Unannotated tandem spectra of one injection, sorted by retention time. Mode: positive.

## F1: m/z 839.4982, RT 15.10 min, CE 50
<mz>110.0715 129.1024 131.6864 136.2213 174.4681 228.4293 433.5260</mz>
<ab>1000 367 280 262 249 403 295</ab>

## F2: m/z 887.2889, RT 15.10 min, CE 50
<mz>110.0714 120.0811 129.1028 581.5790</mz>
<ab>1000 482 317 389</ab>

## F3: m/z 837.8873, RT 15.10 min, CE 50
<mz>94.1270 110.0714 265.1615</mz>
<ab>477 1000 462</ab>

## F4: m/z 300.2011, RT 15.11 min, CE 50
<mz>53.1462 54.0624 54.8062 60.6410 89.0600 109.4647 195.1609</mz>
<ab>788 760 749 943 1000 771 815</ab>

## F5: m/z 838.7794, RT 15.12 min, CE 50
<mz>110.0715 120.0814 129.1031 228.4268</mz>
<ab>1000 311 422 487</ab>

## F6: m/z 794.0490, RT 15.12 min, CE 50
<mz>90.8525 576.5149</mz>
<ab>1000 944</ab>

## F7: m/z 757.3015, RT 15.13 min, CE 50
<mz>511.3470 578.3276 654.3653 753.0961</mz>
<ab>659 744 1000 784</ab>

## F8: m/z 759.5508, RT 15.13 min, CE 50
<mz>404.6581</mz>
<ab>1000</ab>

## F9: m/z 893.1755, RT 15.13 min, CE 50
<mz>655.3597 767.4430 772.4171 772.9304</mz>
<ab>847 1000 708 773</ab>

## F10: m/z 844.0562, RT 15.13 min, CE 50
<mz>511.7675 654.3590</mz>
<ab>856 1000</ab>

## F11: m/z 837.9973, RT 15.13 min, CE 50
<mz>110.0710 335.9715 345.8192 443.9181</mz>
<ab>1000 467 402 503</ab>

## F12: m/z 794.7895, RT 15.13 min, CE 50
<mz>110.0717 243.2659 338.0817 480.5173 717.4896</mz>
<ab>924 890 1000 871 969</ab>

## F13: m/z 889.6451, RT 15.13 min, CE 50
<mz>93.0448 110.0711 120.0807 129.1020</mz>
<ab>123 1000 151 297</ab>

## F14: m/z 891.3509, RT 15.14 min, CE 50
<mz>524.2489 553.3057 654.3646 655.3645 693.3735 749.4430 767.4480 768.4485 822.4075 866.5047</mz>
<ab>430 518 1000 545 415 456 925 587 422 458</ab>

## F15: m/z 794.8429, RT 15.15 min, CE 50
<mz>110.0715 226.2767 275.0587 466.2457 536.1082</mz>
<ab>1000 460 554 551 544</ab>

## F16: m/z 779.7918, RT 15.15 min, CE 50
<mz>1164.0736 1182.0685 1259.0195</mz>
<ab>936 1000 901</ab>

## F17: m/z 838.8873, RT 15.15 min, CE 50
<mz>110.0715 120.0812 316.6621 431.8479</mz>
<ab>1000 382 333 364</ab>

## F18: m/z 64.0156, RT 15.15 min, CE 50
<mz>43.9877 46.6123 51.8444</mz>
<ab>1000 882 900</ab>

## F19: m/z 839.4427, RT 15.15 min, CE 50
<mz>91.1112 110.0712 120.0810 129.1026 226.1215 280.8163 448.0252 535.1119 634.6079 638.7183</mz>
<ab>352 1000 656 475 298 345 334 339 316 336</ab>

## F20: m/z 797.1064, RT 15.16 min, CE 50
<mz>466.2794 467.1844 538.2230 553.3133 654.3588 767.0800 767.4329 768.4361 772.4302 795.4203</mz>
<ab>327 298 325 287 760 271 1000 407 298 328</ab>

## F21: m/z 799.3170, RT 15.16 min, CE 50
<mz>572.2310 654.3638 794.2510 797.2649</mz>
<ab>653 575 1000 990</ab>

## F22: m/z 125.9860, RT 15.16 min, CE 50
<mz>46.6903 54.2845 67.1114 84.9596 108.0444</mz>
<ab>429 403 381 1000 974</ab>

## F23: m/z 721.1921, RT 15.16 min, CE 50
<mz>480.1107</mz>
<ab>1000</ab>

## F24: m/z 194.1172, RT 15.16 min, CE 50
<mz>58.0651 135.0442 144.8835 194.1172</mz>
<ab>255 1000 113 587</ab>

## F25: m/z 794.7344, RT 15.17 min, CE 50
<mz>98.8933 114.9568 157.9480 180.1459 201.0676 219.7653 262.8408 426.3257 574.7850</mz>
<ab>809 880 846 758 849 782 976 1000 836</ab>

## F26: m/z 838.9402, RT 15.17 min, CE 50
<mz>110.0713 120.0814 129.1026 296.2342 306.3131 314.3589 576.0596 643.1121</mz>
<ab>1000 380 520 328 347 328 400 410</ab>

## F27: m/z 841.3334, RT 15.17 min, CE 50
<mz>467.1910 553.3112 600.2964 654.3588 655.3601 767.4329 768.4372 772.4222 818.4437 820.4825</mz>
<ab>442 400 331 941 393 1000 421 416 333 399</ab>

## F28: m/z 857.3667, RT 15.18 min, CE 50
<mz>459.0312 649.0524</mz>
<ab>1000 939</ab>

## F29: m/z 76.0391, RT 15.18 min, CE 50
<mz>76.0394 76.0941</mz>
<ab>1000 588</ab>

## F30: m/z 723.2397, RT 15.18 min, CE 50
<mz>84.0806 86.0967 110.0707 120.0807 129.1025</mz>
<ab>821 445 1000 256 377</ab>

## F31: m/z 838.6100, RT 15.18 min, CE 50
<mz>105.9281 110.0715 120.0808 333.3936 590.8774</mz>
<ab>488 1000 450 520 421</ab>

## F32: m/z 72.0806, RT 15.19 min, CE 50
<mz>55.0543 72.0807</mz>
<ab>251 1000</ab>

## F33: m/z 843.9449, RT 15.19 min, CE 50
<mz>457.7341 476.2491 487.5240 551.2094 654.3620 655.3659 656.3820 840.8114</mz>
<ab>742 698 685 828 1000 764 789 976</ab>

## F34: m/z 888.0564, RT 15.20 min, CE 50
<mz>1481.0034 4073.8540 5968.4053</mz>
<ab>725 958 1000</ab>

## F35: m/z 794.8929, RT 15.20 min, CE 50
<mz>90.9766 92.1050 102.9958 263.9420 335.1490 353.8242 481.1595 673.2935</mz>
<ab>767 1000 728 813 829 912 854 823</ab>

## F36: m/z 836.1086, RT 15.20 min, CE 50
<mz>110.0715 129.0678 338.6738 359.3808 399.3531 524.6196</mz>
<ab>1000 260 271 308 356 277</ab>

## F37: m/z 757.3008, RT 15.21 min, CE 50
<mz>523.2419 654.3579 695.1475 752.6790 754.2104</mz>
<ab>536 1000 578 487 636</ab>

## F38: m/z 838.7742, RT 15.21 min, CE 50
<mz>620.6420</mz>
<ab>1000</ab>

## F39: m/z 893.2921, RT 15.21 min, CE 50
<mz>412.2205 768.4383 864.9703</mz>
<ab>693 980 1000</ab>

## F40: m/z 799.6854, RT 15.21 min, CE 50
<mz>520.2210 530.3155 614.8728 627.6297 654.3569 767.4471</mz>
<ab>530 666 635 570 1000 594</ab>

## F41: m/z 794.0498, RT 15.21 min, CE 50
<mz>401.9997 404.8981 408.6325 410.8331 450.8863 491.6357 501.2924 611.2671 614.8465 636.3079</mz>
<ab>857 965 793 750 819 761 823 769 1000 821</ab>

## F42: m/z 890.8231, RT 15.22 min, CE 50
<mz>553.3102 654.3544 655.3635 656.3646 767.4433 768.4461 772.4196 813.4285 860.4554 866.5103</mz>
<ab>403 969 410 318 1000 391 281 299 276 484</ab>

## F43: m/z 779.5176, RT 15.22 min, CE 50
<mz>644.9647</mz>
<ab>1000</ab>

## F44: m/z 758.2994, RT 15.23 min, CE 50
<mz>84.0808 86.0963 110.0712 120.0809 129.1024</mz>
<ab>646 439 1000 391 268</ab>

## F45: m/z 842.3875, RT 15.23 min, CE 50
<mz>404.8399 449.5480 495.6813 590.7205 592.0150 599.5890 634.0583 641.7087 654.3619 701.6899</mz>
<ab>1000 879 839 857 928 872 832 805 988 841</ab>

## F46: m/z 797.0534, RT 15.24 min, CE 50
<mz>400.1640 553.3103 637.3150 654.3585 655.3646 656.3677 750.4338 767.4481 768.4510 772.4174</mz>
<ab>279 324 272 1000 351 275 324 951 474 363</ab>

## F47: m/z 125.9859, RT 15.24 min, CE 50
<mz>84.9595 108.0442 116.1315</mz>
<ab>949 1000 545</ab>

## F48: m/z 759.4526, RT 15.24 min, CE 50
<mz>504.7119</mz>
<ab>1000</ab>

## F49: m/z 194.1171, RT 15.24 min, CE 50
<mz>58.0652 84.8728 107.0494 135.0439 194.1171</mz>
<ab>317 129 175 1000 662</ab>

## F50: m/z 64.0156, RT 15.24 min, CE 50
<mz>55.7620 61.1653</mz>
<ab>1000 807</ab>

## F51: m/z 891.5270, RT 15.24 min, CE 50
<mz>496.2986 538.2231 654.3562 683.7003 708.3846 750.4395 767.4460 828.4836</mz>
<ab>401 342 656 414 354 403 1000 347</ab>

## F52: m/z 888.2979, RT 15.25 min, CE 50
<mz>110.0713 120.0809 129.1023 536.0844 606.6138 709.1741</mz>
<ab>1000 437 427 326 344 365</ab>

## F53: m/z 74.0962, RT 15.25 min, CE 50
<mz>46.0651 74.0964</mz>
<ab>102 1000</ab>

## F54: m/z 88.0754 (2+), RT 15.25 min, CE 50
<mz>43.0178 55.0167 70.0652 84.9816 88.0756 150.5262</mz>
<ab>235 90 561 105 1000 104</ab>

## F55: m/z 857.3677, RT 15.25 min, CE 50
<mz>726.4408 789.9778</mz>
<ab>657 1000</ab>

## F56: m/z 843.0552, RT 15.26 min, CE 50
<mz>561.4903 732.4526 767.4427</mz>
<ab>846 834 1000</ab>

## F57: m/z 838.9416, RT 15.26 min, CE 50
<mz>110.0716 120.0814 141.2296</mz>
<ab>1000 500 351</ab>

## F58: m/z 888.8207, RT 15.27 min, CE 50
<mz>102.9249 110.0712 120.0808 441.8009</mz>
<ab>349 1000 661 414</ab>

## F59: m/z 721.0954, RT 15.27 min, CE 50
<mz>721.1546 1281.6969 3662.5510</mz>
<ab>1000 658 870</ab>

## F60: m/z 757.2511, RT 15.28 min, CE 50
<mz>527.8082 553.3096 656.3749 750.4382 752.0073</mz>
<ab>879 1000 812 935 943</ab>

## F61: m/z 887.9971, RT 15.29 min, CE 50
<mz>432.2631 433.6916 459.0259 564.8897 596.3782 623.8051 754.9077 781.2590 782.4791 796.8112</mz>
<ab>917 948 836 839 848 858 870 861 980 1000</ab>

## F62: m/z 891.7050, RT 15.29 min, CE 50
<mz>654.3610 814.4234</mz>
<ab>904 1000</ab>

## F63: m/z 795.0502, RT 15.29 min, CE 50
<mz>99.1844 271.8909 393.9801 578.1421</mz>
<ab>1000 965 999 976</ab>

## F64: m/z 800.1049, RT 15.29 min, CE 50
<mz>443.2983</mz>
<ab>1000</ab>

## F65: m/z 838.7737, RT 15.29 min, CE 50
<mz>105.0344 110.0715 120.0806 251.7484 416.0092 477.9744 576.9744 763.5822</mz>
<ab>348 1000 613 361 368 336 381 439</ab>

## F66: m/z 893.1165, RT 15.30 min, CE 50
<mz>427.7331 654.3688 682.1451 724.3852 767.4426</mz>
<ab>905 984 918 952 1000</ab>

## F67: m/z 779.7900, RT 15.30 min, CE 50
<mz>402.4167 439.9802 464.1614 581.0814 644.5288 652.7672 660.7817 724.7527 724.9203 768.1917</mz>
<ab>872 859 924 1000 816 912 865 919 873 826</ab>

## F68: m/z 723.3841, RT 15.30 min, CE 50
<mz>410.7166 414.5852 444.6556 525.5164 581.4186 602.7057 616.6523 663.4335 714.4900 718.9342</mz>
<ab>858 1000 843 835 842 852 896 913 896 873</ab>

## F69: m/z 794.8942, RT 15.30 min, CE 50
<mz>122.9084 181.0512 201.9836 301.1641</mz>
<ab>932 1000 913 901</ab>

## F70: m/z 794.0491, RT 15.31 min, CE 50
<mz>84.0807 110.0714 134.8968 157.0653 221.8323 234.1500 290.0015 338.9733</mz>
<ab>571 1000 429 382 437 586 419 593</ab>

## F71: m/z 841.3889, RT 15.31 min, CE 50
<mz>467.1897 553.3083 654.3530 655.3610 656.3659 693.3887 767.4400 768.4446 772.4200 820.4822</mz>
<ab>318 469 977 387 260 502 1000 517 469 272</ab>

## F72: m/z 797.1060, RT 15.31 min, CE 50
<mz>425.2204 467.1924 553.3033 654.3581 696.3705 760.1767 767.4399 768.4509 772.4232 775.4284</mz>
<ab>450 670 406 919 388 347 1000 836 355 503</ab>

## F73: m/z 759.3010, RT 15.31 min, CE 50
<mz>727.1966</mz>
<ab>1000</ab>

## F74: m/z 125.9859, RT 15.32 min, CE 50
<mz>54.0527 84.9597 108.0447</mz>
<ab>421 669 1000</ab>

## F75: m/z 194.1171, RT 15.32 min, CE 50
<mz>53.9278 58.0653 107.0494 135.0440 194.1176</mz>
<ab>126 442 183 1000 730</ab>

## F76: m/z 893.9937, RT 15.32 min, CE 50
<mz>842.5477</mz>
<ab>1000</ab>

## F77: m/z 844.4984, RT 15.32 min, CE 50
<mz>586.8447 840.5040</mz>
<ab>598 1000</ab>

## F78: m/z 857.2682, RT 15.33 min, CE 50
<mz>913.9026 3104.9053 4504.9771</mz>
<ab>850 998 1000</ab>

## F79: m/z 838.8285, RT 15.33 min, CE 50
<mz>110.0715 129.1026 477.1009 613.6714</mz>
<ab>1000 453 242 245</ab>

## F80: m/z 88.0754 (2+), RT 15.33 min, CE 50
<mz>43.0179 43.0543 44.3084 49.0397 55.6877 70.0651 71.0491 84.9843 88.0756</mz>
<ab>267 104 93 98 99 451 94 92 1000</ab>

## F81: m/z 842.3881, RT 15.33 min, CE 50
<mz>636.5682 639.7662 653.9201</mz>
<ab>1000 842 928</ab>

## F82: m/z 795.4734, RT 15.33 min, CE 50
<mz>84.0807 110.0714 120.0814 253.2252 609.3306 758.1310</mz>
<ab>821 899 854 723 1000 939</ab>

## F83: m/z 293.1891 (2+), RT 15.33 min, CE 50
<mz>70.0289 70.0651 71.2979 84.0809 110.7850 112.6130 129.1024 133.4199 153.8986 160.1370</mz>
<ab>461 971 463 1000 437 479 523 419 457 493</ab>

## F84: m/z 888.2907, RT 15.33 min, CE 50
<mz>110.0713 120.0819 129.1018 133.9190 648.9718</mz>
<ab>1000 439 478 332 365</ab>

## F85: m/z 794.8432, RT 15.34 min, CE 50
<mz>415.5992 466.6438 523.2832 571.3276 578.2725 587.1419 612.5413 636.0110 639.1179 726.8224</mz>
<ab>814 1000 735 852 768 840 749 763 951 764</ab>

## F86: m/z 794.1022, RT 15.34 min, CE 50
<mz>110.0701 298.3209 314.8653 597.2184</mz>
<ab>997 1000 990 900</ab>

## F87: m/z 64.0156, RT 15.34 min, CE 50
<mz>48.1414 57.9833</mz>
<ab>1000 959</ab>

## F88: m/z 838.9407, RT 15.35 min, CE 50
<mz>110.0714 120.0809 124.9059 256.3213 417.7274 492.2628 691.3571</mz>
<ab>1000 429 359 355 314 343 437</ab>

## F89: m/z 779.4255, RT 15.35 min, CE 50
<mz>541.2019</mz>
<ab>1000</ab>

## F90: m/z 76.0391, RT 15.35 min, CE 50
<mz>45.1256 53.1525 76.0394</mz>
<ab>515 590 1000</ab>

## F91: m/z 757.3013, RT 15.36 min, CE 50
<mz>497.2080 623.6031 654.3576</mz>
<ab>485 460 1000</ab>

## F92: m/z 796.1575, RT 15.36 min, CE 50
<mz>912.4724 971.3685</mz>
<ab>1000 802</ab>

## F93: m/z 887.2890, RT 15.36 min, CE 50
<mz>109.0956 110.0714 129.1026 513.7429</mz>
<ab>296 1000 499 327</ab>

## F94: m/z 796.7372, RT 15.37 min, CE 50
<mz>407.2103 467.1889 553.3094 654.3606 767.4454 768.4424</mz>
<ab>252 492 461 1000 738 421</ab>

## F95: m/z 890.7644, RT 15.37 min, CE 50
<mz>524.2482 553.3079 654.3561 655.3636 749.4368 767.4437 768.4400 772.4263 820.4766 866.5077</mz>
<ab>294 546 988 389 322 1000 484 398 339 417</ab>

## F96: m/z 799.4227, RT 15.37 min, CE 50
<mz>515.0870 525.2410 654.3500 693.3774 767.4449</mz>
<ab>552 522 632 518 1000</ab>

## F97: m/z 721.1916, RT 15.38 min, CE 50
<mz>577.3047 663.0726</mz>
<ab>970 1000</ab>

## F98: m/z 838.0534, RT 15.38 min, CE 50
<mz>110.0714 166.9231 286.9757 302.2936 478.9826 564.2126 633.7098 723.2877 745.7372</mz>
<ab>1000 619 620 615 573 635 575 610 685</ab>

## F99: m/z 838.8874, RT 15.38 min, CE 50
<mz>99.8827 110.0715 120.0807 129.1026 382.6665 535.5931</mz>
<ab>288 1000 603 320 292 287</ab>

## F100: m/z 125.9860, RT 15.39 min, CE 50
<mz>84.9602 106.5088 108.0452</mz>
<ab>1000 741 987</ab>

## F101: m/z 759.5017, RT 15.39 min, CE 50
<mz>553.9783</mz>
<ab>1000</ab>

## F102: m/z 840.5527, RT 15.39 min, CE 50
<mz>400.1646 455.2028 502.3804 654.3608 762.4216 767.4486 772.9316 827.5182</mz>
<ab>321 314 291 1000 364 919 352 364</ab>

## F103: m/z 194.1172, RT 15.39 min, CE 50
<mz>58.0652 69.0895 107.0492 135.0439 194.1166</mz>
<ab>438 127 220 1000 584</ab>

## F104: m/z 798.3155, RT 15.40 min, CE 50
<mz>522.9277 615.1496 794.7960</mz>
<ab>1000 940 958</ab>

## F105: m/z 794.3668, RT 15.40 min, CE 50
<mz>84.0809 89.0084 102.9910 110.0714 134.9199 282.1030 293.1765 335.1729 772.0529</mz>
<ab>701 498 526 1000 540 558 593 522 601</ab>

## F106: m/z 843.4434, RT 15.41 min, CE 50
<mz>589.4193 637.3444 654.3593 767.4475</mz>
<ab>482 432 1000 864</ab>

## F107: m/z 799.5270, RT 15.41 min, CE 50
<mz>604.7700 767.4512</mz>
<ab>618 1000</ab>

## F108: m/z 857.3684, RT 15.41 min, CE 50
<mz>444.2783 480.3670 626.4008 707.2186 725.9351</mz>
<ab>936 815 765 1000 917</ab>

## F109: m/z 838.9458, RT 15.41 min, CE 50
<mz>91.0550 110.0715 129.1022 213.1416 233.8994 391.2618 413.6775 600.3495</mz>
<ab>275 1000 348 296 268 291 270 268</ab>

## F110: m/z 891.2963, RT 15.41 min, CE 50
<mz>441.1917 467.1884 524.2525 553.3097 637.3448 654.3568 655.3640 749.4371 767.4453 866.5134</mz>
<ab>257 402 257 324 320 848 373 288 1000 339</ab>

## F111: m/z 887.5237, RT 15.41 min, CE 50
<mz>92.9315 110.0715 240.8697 339.9271 486.0392 544.0499 673.5847</mz>
<ab>295 1000 295 287 334 313 311</ab>

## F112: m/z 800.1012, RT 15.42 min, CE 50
<mz>767.4510</mz>
<ab>1000</ab>

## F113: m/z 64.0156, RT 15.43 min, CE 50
<mz>44.5554 44.9094 45.8387 47.1539 47.4857 48.6814 49.6088 52.5155 54.6289 60.9548</mz>
<ab>812 836 823 1000 812 812 819 854 894 847</ab>

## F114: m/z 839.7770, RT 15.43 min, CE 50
<mz>110.0714 129.1027 720.8575 779.8143</mz>
<ab>1000 442 301 236</ab>

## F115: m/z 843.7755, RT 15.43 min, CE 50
<mz>444.9530 654.3557 749.4482 764.9699 767.4447 831.7996</mz>
<ab>375 1000 343 361 618 475</ab>

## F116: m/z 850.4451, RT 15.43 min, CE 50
<mz>654.3521</mz>
<ab>1000</ab>

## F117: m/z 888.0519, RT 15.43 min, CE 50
<mz>107.0238 110.0713 129.1034 332.9301 485.4706</mz>
<ab>333 1000 387 346 433</ab>

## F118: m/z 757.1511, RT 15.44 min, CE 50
<mz>466.2785 538.2339 559.3046 570.8001 637.3475 654.3619 656.3628 737.4183</mz>
<ab>506 603 549 506 578 1000 721 637</ab>

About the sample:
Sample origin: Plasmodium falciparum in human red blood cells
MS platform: Thermo Orbitrap Exploris 240
Time: 12 h
Treatment: vehicle (DMSO)
Strain: PfD7-GFP
Material: red blood cells
Health: infected
Sample: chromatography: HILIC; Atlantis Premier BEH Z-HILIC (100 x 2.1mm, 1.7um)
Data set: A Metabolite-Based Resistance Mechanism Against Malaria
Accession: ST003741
